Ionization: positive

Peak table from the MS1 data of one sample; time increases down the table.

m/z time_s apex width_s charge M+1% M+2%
217.106 1036 3.8e1 10 - - -
512.524 1036 3.7e1 7 - - -
429.320 1036 3.0e1 2 - - -
226.954 1036 1.7e1 7 - - -
575.523 1037 5.3e1 6 - - -
617.572 1037 5.1e1 4 - - -
559.485 1037 3.4e1 5 - - -
555.575 1037 2.6e1 3 - - -
698.217 1037 1.9e1 6 - - -
615.555 1037 5.3e1 36 - - -
399.315 1037 4.9e1 4 - - -
494.471 1037 2.7e1 7 - - -
542.568 1037 2.2e1 6 - - -
541.442 1037 1.7e1 8 - - -
396.334 1037 1.3e1 4 - - -
548.514 1038 5.3e1 5 - - -
567.558 1038 4.4e1 7 - - -
537.516 1038 4.3e1 13 - - -
313.242 1038 3.1e1 5 - - -
391.301 1038 2.9e1 11 - - -
804.606 1038 8.1e0 4 - - -
525.512 1038 3.2e1 7 - - -
512.516 1038 3.0e1 4 - - -
585.505 1038 2.9e1 4 - - -
103.959 1038 2.6e1 17 - - -
406.340 1038 2.4e1 4 - - -
526.414 1038 2.4e1 4 - - -
528.440 1038 2.0e1 4 - - -
530.459 1038 1.7e1 3 - - -
803.653 1038 1.0e1 4 - - -
561.522 1039 4.4e1 4 - - -
732.695 1039 3.6e1 5 - - -
571.482 1039 2.9e1 5 - - -
518.461 1039 2.8e1 11 - - -
491.435 1039 2.1e1 5 - - -
170.097 1039 1.2e1 5 - - -
540.548 1039 5.6e1 10 - - -
647.630 1039 4.9e1 18 - - -
487.369 1039 4.1e1 16 - - -
655.587 1039 3.5e1 4 - - -
371.282 1039 3.0e1 6 - - -
623.522 1039 2.3e1 4 - - -
693.510 1039 1.6e1 4 - - -
327.253 1039 1.6e1 5 - - -
656.606 1040 5.4e1 9 - - -
560.516 1040 5.3e1 18 - - -
548.521 1040 5.3e1 9 - - -
637.650 1040 5.1e1 6 - - -
688.673 1040 5.1e1 16 - - -
765.545 1040 3.9e1 8 - - -
523.494 1040 3.7e1 5 - - -
535.489 1040 3.7e1 9 - - -
613.544 1040 3.7e1 2 - - -
508.485 1040 3.6e1 6 - - -
509.482 1040 2.9e1 4 - - -
482.398 1040 2.3e1 4 - - -
721.727 1040 2.0e1 5 - - -
761.601 1040 1.9e1 8 - - -
533.364 1040 1.7e1 5 - - -
124.089 1040 1.5e1 5 - - -
510.499 1041 4.9e1 22 - - -
553.543 1041 4.4e1 8 - - -
716.701 1041 3.9e1 4 - - -
627.554 1041 3.9e1 7 - - -
558.491 1041 3.1e1 5 - - -
570.597 1041 3.0e1 11 - - -
532.490 1041 2.7e1 2 - - -
680.663 1041 5.8e1 3 - - -
709.512 1041 4.4e1 3 - - -
547.498 1041 3.3e1 3 - - -
730.707 1041 2.8e1 4 - - -
556.467 1041 1.9e1 4 - - -
413.270 1042 4.5e1 7 - - -
661.649 1042 4.2e1 8 - - -
522.497 1042 4.1e1 7 - - -
146.981 1042 3.6e1 3 - - -
521.487 1042 3.4e1 4 - - -
710.655 1042 2.7e1 8 - - -
530.460 1042 2.6e1 9 - - -
588.541 1042 4.7e1 4 - - -
599.535 1042 4.0e1 8 - - -
494.463 1042 3.4e1 11 - - -
265.959 1042 2.4e1 4 - - -
544.491 1042 2.4e1 5 - - -
380.343 1042 1.8e1 8 - - -
617.585 1043 5.5e1 6 - - -
589.541 1043 5.5e1 7 - - -
673.645 1043 3.6e1 6 - - -
737.561 1043 3.0e1 5 - - -
497.488 1043 2.3e1 5 - - -
719.549 1043 3.1e1 8 - - -
158.970 1043 1.8e1 9 - - -
628.585 1044 4.9e1 8 - - -
691.520 1044 4.3e1 5 - - -
627.570 1044 4.2e1 5 - - -
543.452 1044 3.1e1 6 - - -
626.529 1044 2.0e1 5 - - -
490.424 1044 1.8e1 7 - - -
488.393 1044 1.7e1 7 - - -
567.569 1044 5.3e1 5 - - -
663.469 1044 5.2e1 12 - - -
672.646 1044 5.1e1 6 - - -
524.509 1044 4.9e1 6 - - -
547.495 1044 4.3e1 7 - - -
691.681 1044 4.1e1 9 - - -
659.621 1044 4.1e1 10 - - -
539.534 1044 3.8e1 12 - - -
689.662 1044 2.9e1 2 - - -
740.696 1044 2.7e1 5 - - -
611.523 1044 2.4e1 10 - - -
105.957 1044 1.2e1 5 - - -
631.580 1045 5.8e1 4 - - -
690.670 1045 5.8e1 4 - - -
357.263 1045 4.9e1 9 - - -
551.529 1045 4.9e1 8 - - -
573.501 1045 4.6e1 3 - - -
698.655 1045 3.8e1 8 - - -
508.477 1045 3.3e1 5 - - -
136.021 1045 1.7e1 7 - - -
526.529 1045 5.2e1 5 - - -
545.473 1045 3.6e1 7 - - -
217.111 1045 3.3e1 4 - - -
355.281 1045 2.6e1 4 - - -
750.764 1045 1.6e1 7 - - -
600.547 1046 4.6e1 4 - - -
385.298 1046 3.7e1 12 - - -
629.581 1046 3.5e1 3 - - -
445.321 1046 3.2e1 4 - - -
712.654 1046 2.7e1 5 - - -
415.295 1046 2.5e1 6 - - -
509.486 1046 2.4e1 5 - - -
511.516 1046 2.2e1 4 - - -
464.415 1046 1.6e1 6 - - -
477.420 1046 1.3e1 5 - - -
675.659 1046 3.6e1 6 - - -
738.686 1046 2.9e1 5 - - -
733.548 1046 2.5e1 4 - - -
500.508 1046 1.5e1 4 - - -
631.592 1047 5.7e1 17 - - -
601.545 1047 4.8e1 14 - - -
696.651 1047 3.9e1 9 - - -
572.509 1047 3.9e1 7 - - -
528.425 1047 2.7e1 6 - - -
758.729 1047 2.2e1 4 - - -
111.021 1047 1.4e1 5 - - -
629.569 1047 5.3e1 2 - - -
534.498 1047 5.0e1 23 - - -
663.648 1047 4.8e1 4 - - -
627.563 1047 3.8e1 3 - - -
532.476 1047 3.4e1 6 - - -
480.449 1047 2.2e1 4 - - -
642.602 1048 4.9e1 3 - - -
567.561 1048 4.9e1 6 - - -
671.607 1048 4.5e1 4 - - -
523.494 1048 3.5e1 11 - - -
589.550 1048 4.8e1 6 - - -
533.481 1048 3.8e1 9 - - -
217.106 1048 3.5e1 9 - - -
598.515 1048 3.0e1 6 - - -
226.956 1048 1.8e1 4 - - -
541.464 1048 1.3e1 6 - - -
617.567 1049 5.2e1 5 - - -
643.589 1049 4.2e1 12 - - -
573.516 1049 4.1e1 4 - - -
519.465 1049 3.7e1 14 - - -
495.460 1049 2.9e1 5 - - -
669.611 1049 2.8e1 8 - - -
715.657 1049 2.2e1 4 - - -
513.537 1049 1.5e1 5 - - -
549.513 1049 4.6e1 4 - - -
571.496 1049 3.2e1 6 - - -
273.170 1049 2.9e1 7 - - -
391.288 1049 2.8e1 5 - - -
509.493 1049 2.4e1 6 - - -
410.359 1049 1.5e1 5 - - -
764.545 1050 4.3e1 2 - - -
102.089 1050 2.9e1 14 - - -
504.448 1050 2.3e1 10 - - -
497.484 1050 2.1e1 7 - - -
485.396 1050 1.7e1 6 - - -
729.691 1050 2.2e1 3 - - -
505.442 1050 2.0e1 6 - - -
478.443 1050 2.0e1 4 - - -
629.573 1051 4.9e1 4 - - -
637.642 1051 4.8e1 7 - - -
694.677 1051 4.4e1 5 - - -
385.296 1051 3.4e1 3 - - -
685.439 1051 3.1e1 4 - - -
745.718 1051 2.2e1 4 - - -
754.730 1051 1.8e1 5 - - -
737.731 1051 1.7e1 5 - - -
171.189 1051 1.2e1 2 - - -
546.497 1051 4.5e1 18 - - -
401.295 1051 3.9e1 6 - - -
599.529 1051 3.4e1 6 - - -
518.480 1051 2.2e1 3 - - -
526.530 1052 5.2e1 4 - - -
522.500 1052 4.8e1 5 - - -
587.526 1052 4.5e1 8 - - -
537.503 1052 3.8e1 7 - - -
